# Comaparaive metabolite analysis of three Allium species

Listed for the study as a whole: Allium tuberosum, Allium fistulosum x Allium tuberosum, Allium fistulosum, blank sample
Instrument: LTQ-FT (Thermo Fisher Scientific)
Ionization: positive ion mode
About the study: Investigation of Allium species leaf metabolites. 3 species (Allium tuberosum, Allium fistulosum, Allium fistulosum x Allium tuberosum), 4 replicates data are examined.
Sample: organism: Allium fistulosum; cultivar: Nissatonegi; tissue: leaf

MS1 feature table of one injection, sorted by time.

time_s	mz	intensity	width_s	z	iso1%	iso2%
1876	142.097	3.5e4	27	-	-	-
1876	909.314	2.5e4	25	-	-	-
1876	628.193	2.0e4	10	-	-	-
1878	283.031	7.5e4	21	-	-	-
1878	223.064	5.0e4	26	-	-	-
1878	609.069	1.6e4	19	-	-	-
1880	308.000	2.2e4	50	-	-	-
1880	450.093	1.8e4	12	-	-	-
1880	378.029	1.5e4	60	-	-	-
1882	376.042	4.6e4	23	-	-	-
1884	611.167	1.8e4	60	-	-	-
1884	382.029	1.8e4	52	-	-	-
1884	241.070	1.5e4	22	-	-	-
1886	609.261	5.6e4	28	-	-	-
1886	639.208	2.9e4	16	-	-	-
1886	422.061	2.5e4	18	-	-	-
1886	1017.329	2.4e4	37	-	-	-
1886	546.017	1.9e4	18	-	-	-
1886	415.056	1.8e4	8	-	-	-
1886	609.241	1.5e4	66	-	-	-
1888	224.012	9.8e4	18	-	-	-
1890	258.966	3.8e4	34	-	-	-
1890	264.090	3.5e4	40	-	-	-
1890	142.098	2.8e4	10	-	-	-
1890	224.186	1.4e4	22	-	-	-
1892	235.028	2.8e4	18	-	-	-
1892	253.038	2.2e4	20	-	-	-
1894	195.088	1.6e4	24	-	-	-
1894	282.096	1.3e4	16	-	-	-
1896	1017.579	1.9e4	30	-	-	-
1900	316.092	6.5e4	34	-	-	-
1900	378.025	2.3e4	141	-	-	-
1900	315.086	1.4e4	166	-	-	-
1902	242.077	2.2e4	18	-	-	-
1904	378.039	4.1e4	437	-	-	-
1906	223.064	5.0e4	28	-	-	-
1906	380.036	2.1e4	60	-	-	-
1906	682.090	1.5e4	32	-	-	-
1908	405.035	6.2e4	18	-	-	-
1908	264.090	3.8e4	14	-	-	-
1908	301.042	2.3e4	18	-	-	-
1910	909.315	4.6e4	14	1	45	-
1910	249.206	3.9e4	57	-	-	-
1910	285.027	1.8e4	10	-	-	-
1912	1119.724	5.0e4	352	-	-	-
1912	315.088	2.0e4	54	-	-	-
1912	579.118	1.9e4	84	-	-	-
1914	224.012	8.8e4	10	-	-	-
1914	235.028	4.3e4	8	-	-	-
1914	818.914	1.9e4	16	-	-	-
1916	327.057	7.6e4	8	-	-	-
1916	283.100	2.2e4	52	-	-	-
1918	243.071	4.0e4	46	-	-	-
1918	329.073	2.8e4	10	-	-	-
1918	464.130	1.6e4	12	-	-	-
1918	315.098	1.4e4	82	-	-	-
1920	235.028	7.4e4	6	-	-	-
1920	393.990	3.9e4	30	-	-	-
1922	300.511	4.4e4	8	-	-	-
1922	614.028	3.8e4	10	-	-	-
1922	241.071	2.3e4	74	-	-	-
1922	224.186	1.6e4	18	-	-	-
1924	253.038	7.1e4	22	-	-	-
1924	142.097	3.5e4	16	-	-	-
1924	249.206	3.0e4	10	-	-	-
1926	475.004	5.7e4	12	-	-	-
1926	223.064	5.0e4	18	-	-	-
1928	554.176	1.8e4	84	-	-	-
1928	609.310	1.8e4	60	-	-	-
1930	391.284	1.9e4	82	-	-	-
1932	215.522	3.7e4	20	-	-	-
1932	757.129	1.4e4	14	-	-	-
1934	258.966	7.6e4	22	-	-	-
1934	397.045	3.7e4	10	-	-	-
1936	861.311	1.0e5	26	1	39	-
1936	810.399	8.0e4	34	-	-	-
1936	558.989	6.7e4	12	-	-	-
1936	810.433	6.0e4	545	2	77	-
1936	300.511	4.1e4	14	-	-	-
1936	610.294	3.8e4	536	-	-	-
1936	317.090	3.8e4	132	-	-	-
1936	270.065	3.3e4	12	-	-	-
1936	347.984	3.2e4	28	-	-	-
1936	680.075	2.5e4	26	-	-	-
1936	620.035	2.4e4	16	-	-	-
1936	517.064	2.3e4	10	-	-	-
1936	428.944	2.0e4	8	-	-	-
1936	861.293	1.6e4	18	-	-	-
1936	560.985	1.3e4	16	-	-	-
1938	546.017	3.7e4	30	-	-	-
1938	215.522	3.0e4	14	-	-	-
1938	810.344	1.5e4	135	2	109	-
1942	535.052	1.8e4	30	-	-	-
1946	224.012	9.6e4	10	-	-	-
1950	377.041	6.4e4	84	-	-	-
1952	227.983	1.3e4	20	-	-	-
1956	376.042	4.5e4	46	-	-	-
1956	578.813	1.5e4	22	-	-	-
1958	506.098	2.0e4	14	-	-	-
1960	249.206	2.7e4	14	-	-	-
1960	609.070	2.0e4	22	-	-	-
1960	378.043	1.3e4	78	-	-	-
1962	612.289	1.4e4	24	-	-	-
1964	422.062	9.6e4	14	-	-	-
1964	405.035	7.9e4	18	-	-	-
1964	639.208	5.3e4	14	-	-	-
1964	450.093	3.9e4	18	-	-	-
1964	436.077	3.5e4	14	-	-	-
1964	424.057	2.6e4	10	-	-	-
1964	382.029	2.1e4	78	-	-	-
1966	624.103	3.1e4	22	-	-	-
1966	198.185	2.0e4	30	-	-	-
1966	818.914	1.5e4	20	-	-	-
1968	242.074	5.3e4	84	-	-	-
1968	327.057	4.8e4	10	-	-	-
1970	195.088	2.0e4	46	-	-	-
1972	329.073	2.4e4	10	-	-	-
1972	541.281	2.1e4	32	-	-	-
1974	227.983	1.9e4	32	-	-	-
1974	506.098	1.9e4	14	-	-	-
1976	489.036	1.9e4	14	-	-	-
1976	309.997	1.8e4	22	-	-	-
1976	682.090	1.7e4	10	-	-	-
1978	241.076	3.6e4	14	-	-	-
1978	283.104	1.7e4	49	-	-	-
1980	253.038	7.1e4	12	-	-	-
1980	235.028	3.9e4	8	-	-	-
1980	142.097	3.1e4	60	-	-	-
1984	810.399	9.2e4	238	-	-	-
1984	611.168	2.0e4	62	-	-	-
1984	284.097	1.7e4	70	-	-	-
1986	266.232	3.1e4	28	-	-	-
1986	620.036	2.5e4	14	-	-	-
1986	578.311	2.3e4	54	-	-	-
1986	195.009	1.7e4	16	-	-	-
1986	237.024	1.6e4	12	-	-	-
1988	558.989	7.8e4	10	-	-	-
1988	258.966	6.0e4	14	-	-	-
1988	389.011	5.1e4	14	-	-	-
1988	546.017	4.7e4	14	-	-	-
1988	347.984	4.7e4	14	-	-	-
1988	861.312	4.0e4	10	1	56	-
1988	1132.740	1.3e4	10	-	-	-
1990	242.074	4.4e4	10	-	-	-
1990	517.063	2.7e4	10	-	-	-
1990	297.082	2.5e4	24	-	-	-
1992	393.990	4.1e4	18	-	-	-
1992	308.000	2.3e4	60	-	-	-
1994	609.261	6.6e4	10	1	23	-
1994	1024.332	2.0e4	34	-	-	-
1996	224.012	9.5e4	10	-	-	-
1996	810.933	4.3e4	32	-	-	-
1996	682.091	1.9e4	16	-	-	-
1996	610.305	1.8e4	180	-	-	-
1998	415.056	4.7e4	28	-	-	-
1998	535.052	1.9e4	22	-	-	-
2000	397.045	5.8e4	34	-	-	-
2000	649.229	2.4e4	20	-	-	-
2002	1023.329	4.6e4	16	-	-	-
2002	376.043	4.5e4	16	-	-	-
2004	377.041	5.6e4	24	-	-	-
2004	264.090	3.8e4	10	-	-	-
2004	1124.679	2.0e4	25	-	-	-
2006	243.054	3.4e4	12	-	-	-
2006	329.073	3.3e4	10	-	-	-
2008	327.057	7.1e4	12	-	-	-
2008	475.004	5.2e4	10	-	-	-
2008	242.074	4.4e4	18	-	-	-
2010	561.231	3.1e4	12	-	-	-
2010	581.114	1.3e4	10	-	-	-
2012	1495.661	1.7e4	11	-	-	-
2014	419.190	2.4e4	15	-	-	-
2014	609.070	2.0e4	40	-	-	-
2014	810.845	1.5e4	29	-	-	-
2016	382.029	2.4e4	19	-	-	-
2016	1120.728	1.5e4	30	-	-	-
2017	506.099	2.1e4	20	-	-	-
2019	810.876	3.4e4	77	-	-	-
2019	810.449	2.5e4	159	-	-	-
2021	223.064	6.9e4	12	-	-	-
2021	351.979	5.3e4	13	-	-	-
2021	211.028	4.9e4	12	-	-	-
2021	1355.747	3.2e4	22	-	-	-
2021	578.812	2.0e4	28	-	-	-
2021	715.554	1.6e4	71	-	-	-
2023	1356.081	2.3e4	30	3	142	-
2024	142.097	3.3e4	42	-	-	-
2024	812.419	3.1e4	16	-	-	-
2024	649.229	2.4e4	15	-	-	-
2024	242.078	2.1e4	34	-	-	-
2024	514.981	1.4e4	12	-	-	-
2024	224.186	1.3e4	11	-	-	-
2028	317.090	5.2e4	66	-	-	-
2028	198.185	1.9e4	24	-	-	-
2030	848.648	4.5e4	27	-	-	-
2030	558.920	3.4e4	26	-	-	-
2030	1355.412	2.5e4	32	-	-	-
2030	391.284	1.8e4	42	-	-	-
2030	389.117	1.3e4	55	-	-	-
2032	848.447	7.6e4	26	-	-	-
